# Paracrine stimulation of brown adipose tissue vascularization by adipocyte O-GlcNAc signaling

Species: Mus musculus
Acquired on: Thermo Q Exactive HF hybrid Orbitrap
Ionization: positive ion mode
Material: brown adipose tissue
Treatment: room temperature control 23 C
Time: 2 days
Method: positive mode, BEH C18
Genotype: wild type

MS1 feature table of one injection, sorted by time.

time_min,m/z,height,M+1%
6.67,134.997,9.5e5,-
6.67,166.985,8.9e5,-
6.67,152.969,7.4e5,-
6.72,214.180,2.4e6,13
6.72,236.162,7.2e5,14
6.72,268.188,6.8e5,17
6.72,399.178,3.7e5,25
6.73,143.959,1.8e6,-
6.73,209.117,6.3e5,12
6.73,136.954,4.8e5,-
6.74,73.065,3.6e6,-
6.74,163.075,3.3e6,11
6.75,144.138,4.1e6,8
6.75,166.120,5.3e5,-
6.75,104.948,2.9e5,-
6.76,149.096,2.7e6,12
6.76,229.141,2.6e6,-
6.76,134.959,1.2e6,-
6.76,337.198,1.2e6,15
6.76,189.089,3.3e5,-
6.77,132.958,3.0e6,-
6.77,107.086,1.3e6,8
6.77,164.985,6.9e5,-
6.77,248.168,5.1e5,-
6.77,125.986,4.7e5,-
6.77,191.107,4.4e5,-
6.77,91.054,3.2e5,-
6.78,216.196,1.4e6,12
6.78,238.178,6.3e5,-
6.78,168.981,3.5e5,-
6.79,290.269,5.2e5,15
6.82,106.964,5.2e5,-
6.83,116.986,4.5e6,-
6.83,239.128,2.6e6,13
6.83,91.039,1.8e6,-
6.83,118.979,1.2e6,-
6.83,134.997,9.4e5,-
6.83,127.035,6.3e5,-
6.83,88.969,4.6e5,-
6.83,284.185,4.5e5,12
6.83,120.979,4.5e5,-
6.83,171.117,3.3e5,-
6.83,229.120,3.2e5,-
6.85,257.222,3.8e5,-
6.86,202.217,5.3e5,-
6.87,73.065,3.6e6,-
6.89,161.012,1.6e6,-
6.90,125.986,4.9e5,-
6.92,143.959,1.8e6,-
6.92,228.196,8.4e5,14
6.92,248.165,6.1e5,16
6.92,250.178,3.8e5,-
6.92,270.146,3.1e5,-
6.94,149.023,3.0e6,10
6.94,245.078,2.5e6,12
6.94,177.055,2.3e6,11
6.94,223.097,1.5e6,14
6.95,232.191,3.4e6,13
6.95,229.141,2.6e6,-
6.95,347.221,3.8e5,-
6.96,141.959,3.8e6,-
6.96,73.065,3.7e6,-
6.96,254.173,1.5e6,12
6.96,184.170,5.1e5,-
6.97,116.986,3.9e6,-
6.97,149.972,4.3e5,-
6.98,115.037,4.3e5,-
7.00,102.970,4.9e5,-
7.00,181.122,3.5e5,-
7.00,99.042,3.0e5,-
7.01,229.141,2.7e6,-
7.01,143.959,1.8e6,-
7.01,140.068,3.9e5,-
7.02,244.227,5.9e5,14
7.02,230.211,5.0e5,13
7.03,183.117,5.1e5,-
7.03,241.120,5.0e5,-
7.04,161.012,1.6e6,-
7.06,134.997,9.3e5,-
7.06,307.096,5.5e5,18
7.07,141.959,3.7e6,-
7.07,143.959,1.8e6,-
7.10,141.959,3.8e6,-
7.10,180.136,1.2e6,9
7.11,73.065,3.7e6,-
7.11,318.279,4.1e5,-
7.12,245.115,3.6e6,13
7.12,240.160,2.2e6,15
7.12,143.959,1.9e6,-
7.12,107.049,6.8e5,-
7.12,307.085,5.6e5,-
7.12,225.149,4.3e5,-
7.12,247.130,3.6e5,-
7.13,266.173,2.7e6,13
7.14,226.180,5.0e6,14
7.15,268.154,4.3e5,12
7.16,332.221,4.9e5,20
7.17,134.997,9.3e5,-
7.17,195.138,5.7e5,12
7.18,195.102,6.4e5,12
